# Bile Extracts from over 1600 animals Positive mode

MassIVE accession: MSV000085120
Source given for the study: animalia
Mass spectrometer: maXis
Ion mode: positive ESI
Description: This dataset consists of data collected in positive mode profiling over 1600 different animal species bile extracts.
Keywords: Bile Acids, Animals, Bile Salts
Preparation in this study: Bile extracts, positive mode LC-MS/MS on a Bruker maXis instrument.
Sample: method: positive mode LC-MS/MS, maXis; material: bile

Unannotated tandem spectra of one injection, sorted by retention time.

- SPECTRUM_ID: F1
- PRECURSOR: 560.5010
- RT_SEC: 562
170.9790: 3%
175.0259: 3%
200.9536: 5%
218.9302: 5%
557.4091: 3%
558.4546: 3%
558.4940: 3%
560.4993: 100%
END

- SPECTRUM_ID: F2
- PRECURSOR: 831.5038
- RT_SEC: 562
158.9694: 12%
216.9251: 6%
218.9201: 3%
226.9540: 36%
699.4540: 4%
713.5051: 5%
714.5096: 3%
827.5977: 4%
829.6143: 16%
831.5043: 100%
END

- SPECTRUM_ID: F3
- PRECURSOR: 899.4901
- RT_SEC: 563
158.9699: 35%
216.9263: 14%
226.9518: 100%
270.9802: 8%
294.9417: 12%
560.5075: 8%
831.5056: 86%
832.4991: 67%
833.5094: 24%
834.5191: 7%
END

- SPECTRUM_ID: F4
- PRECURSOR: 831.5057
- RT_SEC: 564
158.9680: 7%
184.0737: 4%
216.9302: 5%
226.9531: 24%
352.8973: 4%
560.5056: 6%
713.5137: 4%
827.5973: 3%
829.6252: 8%
831.5045: 100%
END

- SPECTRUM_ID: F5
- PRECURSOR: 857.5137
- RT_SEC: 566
142.9450: 6%
200.9576: 11%
226.9504: 12%
310.9349: 6%
362.9336: 5%
725.5538: 10%
855.1537: 6%
855.2000: 16%
855.6315: 12%
857.5184: 100%
END

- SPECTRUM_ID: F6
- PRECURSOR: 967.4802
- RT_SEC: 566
158.9665: 10%
226.9514: 39%
294.9430: 7%
352.8942: 8%
362.9337: 9%
831.4189: 22%
831.5005: 100%
832.4590: 20%
832.5095: 46%
833.4963: 10%
END

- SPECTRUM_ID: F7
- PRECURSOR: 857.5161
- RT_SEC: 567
135.0102: 8%
216.9211: 10%
226.9512: 10%
319.2253: 6%
378.9121: 8%
666.4927: 6%
855.2074: 7%
855.5349: 9%
855.6227: 6%
857.5165: 100%
END

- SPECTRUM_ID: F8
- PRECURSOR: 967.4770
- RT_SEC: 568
158.9668: 7%
226.9529: 26%
336.9266: 7%
362.9267: 8%
831.4314: 28%
831.5095: 100%
832.5109: 46%
833.4397: 12%
833.5108: 18%
834.4743: 6%
END

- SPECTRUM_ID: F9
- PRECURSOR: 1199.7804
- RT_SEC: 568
226.9523: 22%
238.9995: 5%
652.4614: 5%
666.4836: 5%
857.5230: 7%
858.5206: 8%
858.5582: 5%
1197.7411: 9%
1197.7808: 11%
1199.7793: 100%
END

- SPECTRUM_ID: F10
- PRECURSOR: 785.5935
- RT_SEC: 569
226.9428: 18%
319.2202: 19%
321.2405: 13%
489.3531: 16%
490.3550: 15%
529.3591: 14%
531.3506: 13%
615.4999: 14%
783.5546: 19%
785.5963: 100%
END

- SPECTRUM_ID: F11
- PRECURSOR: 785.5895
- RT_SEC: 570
164.9251: 12%
174.9518: 12%
200.9529: 17%
226.9523: 12%
232.9101: 12%
319.2130: 13%
503.3158: 15%
615.4910: 12%
783.5648: 28%
785.5927: 100%
END

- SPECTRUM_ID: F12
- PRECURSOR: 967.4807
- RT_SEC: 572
158.9665: 16%
200.9547: 10%
216.9167: 11%
226.9510: 47%
352.8908: 15%
420.8544: 9%
831.5061: 100%
832.5055: 48%
833.5209: 13%
834.5084: 12%
END
